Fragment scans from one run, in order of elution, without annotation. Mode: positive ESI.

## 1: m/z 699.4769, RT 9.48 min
Product m/z	Rel. Int.
311.296	8
455.192	5
697.407	7
699.479	100

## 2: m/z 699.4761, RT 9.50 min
Product m/z	Rel. Int.
181.084	6
193.088	3
209.078	3
309.134	3
311.299	4
505.335	3
699.477	100

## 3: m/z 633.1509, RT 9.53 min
Product m/z	Rel. Int.
73.046	3
149.044	1
207.033	1
223.064	6
224.064	3
225.062	4
227.042	1
268.997	1
281.048	1
282.052	1
283.047	2
285.012	3
286.008	1
287.008	4
299.062	3
300.058	1
301.063	3
307.150	1
355.072	8
356.070	7
357.067	10
358.070	3
359.068	1
361.023	3
371.099	1
372.100	2
373.097	4
633.151	100

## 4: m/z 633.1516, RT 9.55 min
Product m/z	Rel. Int.
73.046	2
223.064	7
224.062	2
225.061	4
226.056	1
227.041	2
268.997	1
281.052	1
283.047	2
284.052	1
285.015	2
286.016	1
299.063	4
300.058	2
301.060	5
303.057	1
341.018	2
355.070	6
356.075	4
357.069	11
358.069	3
360.034	2
361.026	2
371.101	1
373.096	2
431.088	1
631.471	1
633.151	100

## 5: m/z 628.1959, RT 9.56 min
Product m/z	Rel. Int.
149.046	7
207.033	6
223.064	50
224.065	9
225.045	20
266.999	20
268.001	6
281.052	21
282.051	6
283.050	5
285.009	42
286.010	8
287.009	5
297.083	6
299.064	32
300.064	13
341.019	13
355.071	100
356.070	28
357.068	19
359.028	21
360.032	6
371.101	11
372.101	7
373.088	5
429.089	12
430.091	5
625.037	6

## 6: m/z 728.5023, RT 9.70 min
Product m/z	Rel. Int.
179.069	4
342.770	4
685.434	3
728.497	100

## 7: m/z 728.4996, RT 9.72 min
Product m/z	Rel. Int.
193.083	2
197.075	3
258.816	2
283.114	2
389.342	2
728.497	100

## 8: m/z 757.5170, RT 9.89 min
Product m/z	Rel. Int.
254.826	4
342.773	4
757.518	100

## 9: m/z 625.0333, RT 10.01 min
Product m/z	Rel. Int.
477.990	4
540.007	11
558.016	3
622.030	100
623.032	17

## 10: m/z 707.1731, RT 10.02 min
Product m/z	Rel. Int.
223.062	4
225.043	3
225.064	3
266.997	3
281.047	2
285.006	2
299.060	3
301.055	2
341.015	3
355.072	5
356.074	5
357.071	8
358.075	3
359.029	2
360.023	2
361.025	3
372.110	2
373.102	3
429.092	2
431.087	2
705.504	3
707.170	100

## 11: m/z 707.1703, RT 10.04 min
Product m/z	Rel. Int.
223.065	3
224.063	3
225.060	2
226.044	2
268.000	1
268.998	1
281.050	2
285.013	3
286.009	2
287.010	3
299.063	4
300.065	2
301.057	2
341.018	2
342.019	2
343.012	2
355.070	4
356.072	6
357.069	10
358.066	1
359.024	2
360.026	1
361.025	3
371.101	2
373.099	4
374.101	2
431.087	2
707.171	100

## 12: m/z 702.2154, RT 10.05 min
Product m/z	Rel. Int.
73.048	6
149.045	10
167.056	7
223.064	41
224.066	10
225.045	16
266.999	13
281.053	16
283.049	6
285.009	30
286.013	6
297.083	8
299.062	37
300.064	10
341.018	22
355.069	100
356.071	30
357.067	19
359.030	28
360.032	13
361.026	12
371.100	22
372.103	10
373.094	7
429.090	24
430.087	10
431.091	8
445.125	8

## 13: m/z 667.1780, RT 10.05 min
Product m/z	Rel. Int.
147.065	9
149.045	24
165.079	8
167.056	16
207.032	14
221.085	17
225.045	22
227.040	8
239.095	17
266.999	9
281.052	11
285.010	25
286.012	6
299.064	21
311.297	26
324.980	8
341.018	58
342.019	17
343.012	13
355.070	27
356.074	8
357.073	9
359.029	100
360.029	24
361.027	22
418.994	8
429.089	19
430.088	15

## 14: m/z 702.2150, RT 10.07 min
Product m/z	Rel. Int.
73.047	13
149.046	8
167.053	9
207.032	10
223.064	54
224.064	9
225.046	17
266.996	15
281.052	22
285.009	28
286.013	12
297.083	9
299.061	49
300.062	14
301.060	9
341.018	30
342.018	8
355.070	100
356.069	30
357.071	21
359.027	39
360.029	13
361.027	8
371.101	31
373.085	10
429.087	21
430.091	12
431.088	8

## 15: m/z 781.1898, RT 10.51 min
Product m/z	Rel. Int.
223.062	3
224.063	3
225.061	3
267.000	3
281.051	3
283.048	2
284.817	3
285.009	2
299.063	4
300.067	2
301.060	3
342.021	6
355.071	7
356.069	8
357.068	10
359.028	5
359.061	2
360.028	3
361.028	3
362.026	2
371.099	2
372.106	2
373.101	3
374.101	3
429.096	2
430.089	2
431.088	4
781.187	100

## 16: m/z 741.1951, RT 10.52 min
Product m/z	Rel. Int.
73.046	9
147.064	22
149.045	39
167.055	21
221.084	24
225.044	21
239.093	25
240.095	10
281.052	66
282.051	9
283.055	12
285.010	15
299.062	100
300.062	20
301.060	16
326.967	9
341.017	25
342.019	10
344.978	9
355.071	30
356.070	12
359.029	42
360.031	13
361.030	8
415.038	28
416.038	8
417.035	10
429.088	12

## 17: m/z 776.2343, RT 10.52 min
Product m/z	Rel. Int.
147.066	6
149.045	11
167.059	6
223.063	33
224.066	10
225.045	10
266.997	9
281.051	18
282.051	8
285.012	21
297.084	10
299.062	36
300.065	11
301.058	6
341.019	19
355.071	100
356.071	41
357.069	21
358.066	6
359.031	23
360.033	6
371.104	24
372.103	11
373.084	6
429.089	26
430.089	10
431.088	6
445.121	7

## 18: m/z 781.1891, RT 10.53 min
Product m/z	Rel. Int.
73.047	3
223.064	6
224.066	2
225.042	2
266.999	2
281.052	4
282.054	2
285.011	2
287.008	3
299.059	3
300.065	3
301.059	3
341.022	2
342.024	2
355.070	10
356.071	8
357.068	12
358.070	3
359.030	5
360.027	3
361.028	2
371.101	2
372.098	3
373.099	5
430.091	3
431.093	2
432.089	2
781.188	100

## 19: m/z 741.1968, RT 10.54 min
Product m/z	Rel. Int.
73.047	7
147.065	19
149.045	39
167.056	31
221.083	29
222.084	6
225.043	30
226.046	6
239.095	36
281.051	50
282.054	18
283.051	9
285.011	12
299.063	100
300.063	25
301.057	12
341.018	40
342.020	14
344.978	11
355.070	27
359.030	47
360.031	14
361.023	9
415.036	36
416.038	10
417.036	8
429.087	9
503.107	8

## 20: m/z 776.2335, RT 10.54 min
Product m/z	Rel. Int.
73.047	6
167.056	12
223.064	37
225.043	8
281.050	24
282.052	10
285.009	22
297.081	20
299.061	39
300.062	11
301.060	7
341.019	25
343.016	9
355.071	100
356.072	37
357.068	25
359.026	27
360.030	15
371.104	44
372.103	13
373.099	12
415.036	7
429.092	20
430.086	12
431.089	6
445.120	7
446.119	9
503.106	11

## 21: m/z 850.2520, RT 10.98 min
Product m/z	Rel. Int.
149.045	7
167.056	6
221.084	6
223.063	17
225.043	9
267.000	6
281.051	18
282.053	5
283.046	5
285.008	13
297.081	8
299.063	30
300.061	5
301.063	5
341.019	19
355.070	100
356.070	40
357.068	19
359.029	23
360.029	11
371.100	47
372.100	18
373.094	8
416.038	4
429.089	24
430.091	14
431.087	6
445.120	14

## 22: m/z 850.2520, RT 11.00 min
Product m/z	Rel. Int.
147.066	4
149.044	6
167.056	9
223.064	25
225.043	9
267.000	6
281.050	14
285.010	16
286.012	5
297.082	10
299.062	28
300.062	10
341.018	12
355.070	100
356.071	33
357.069	17
358.067	7
359.028	24
360.027	7
371.101	38
372.102	14
373.100	8
429.088	16
430.090	5
431.082	8
445.120	14
446.126	4
447.124	5

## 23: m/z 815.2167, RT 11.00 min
Product m/z	Rel. Int.
73.049	6
137.055	6
147.065	16
149.041	12
167.056	13
221.084	29
222.085	8
225.042	22
237.113	9
239.096	37
240.096	8
267.005	10
281.050	24
285.008	16
286.008	7
287.004	7
299.063	45
300.062	27
326.969	7
341.016	10
344.977	8
355.071	100
356.069	54
357.070	25
358.072	8
359.029	16
415.038	15
416.044	7

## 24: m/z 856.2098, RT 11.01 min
Product m/z	Rel. Int.
190.901	7
223.066	13
266.999	11
281.051	18
285.007	10
287.008	8
297.085	8
299.065	25
301.057	13
302.059	7
341.016	7
343.019	13
355.069	42
356.069	39
357.066	51
358.069	12
359.027	12
360.030	14
371.104	10
372.096	8
373.105	12
430.087	16
856.209	100

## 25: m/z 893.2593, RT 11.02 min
Product m/z	Rel. Int.
147.065	9
149.047	7
167.055	9
223.063	13
225.042	8
239.100	7
281.053	12
285.005	8
287.010	5
297.081	6
299.063	22
341.016	13
344.976	4
355.070	100
356.070	21
357.073	20
359.027	31
360.028	6
361.023	6
371.103	22
372.104	12
415.040	6
416.041	5
417.040	6
429.086	21
430.091	11
445.126	10
503.107	4

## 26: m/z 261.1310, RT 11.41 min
Product m/z	Rel. Int.
115.964	10
117.960	5
141.072	6
210.883	8
220.876	7
228.897	5
230.878	5
259.118	7
261.130	100

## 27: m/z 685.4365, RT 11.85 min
Product m/z	Rel. Int.
209.079	1
685.437	100

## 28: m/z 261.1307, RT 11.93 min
Product m/z	Rel. Int.
82.946	5
162.091	6
189.090	13
259.114	6
261.129	100

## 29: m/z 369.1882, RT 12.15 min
Product m/z	Rel. Int.
123.042	21
130.000	22
137.057	38
179.101	23
181.085	37
183.058	30
184.888	21
195.099	29
209.080	83
223.095	58
237.109	100
295.154	26
309.171	21
339.139	23
367.169	47
369.186	26

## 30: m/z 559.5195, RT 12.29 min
Product m/z	Rel. Int.
107.967	6
123.042	19
137.055	5
179.064	3
181.084	6
189.049	4
193.076	3
195.099	4
197.079	7
209.079	5
221.119	3
223.091	4
237.107	4
267.128	3
283.117	5
293.140	3
295.149	6
311.143	4
317.130	3
557.278	4
557.501	5
559.518	100

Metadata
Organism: Homo sapiens
Mass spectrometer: maXis
Preparation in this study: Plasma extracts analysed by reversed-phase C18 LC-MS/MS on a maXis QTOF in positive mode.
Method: C18 reversed phase, positive mode, maXis QTOF
Material: blood plasma
Data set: ONR - Human-Plasma - QTOF
Accession: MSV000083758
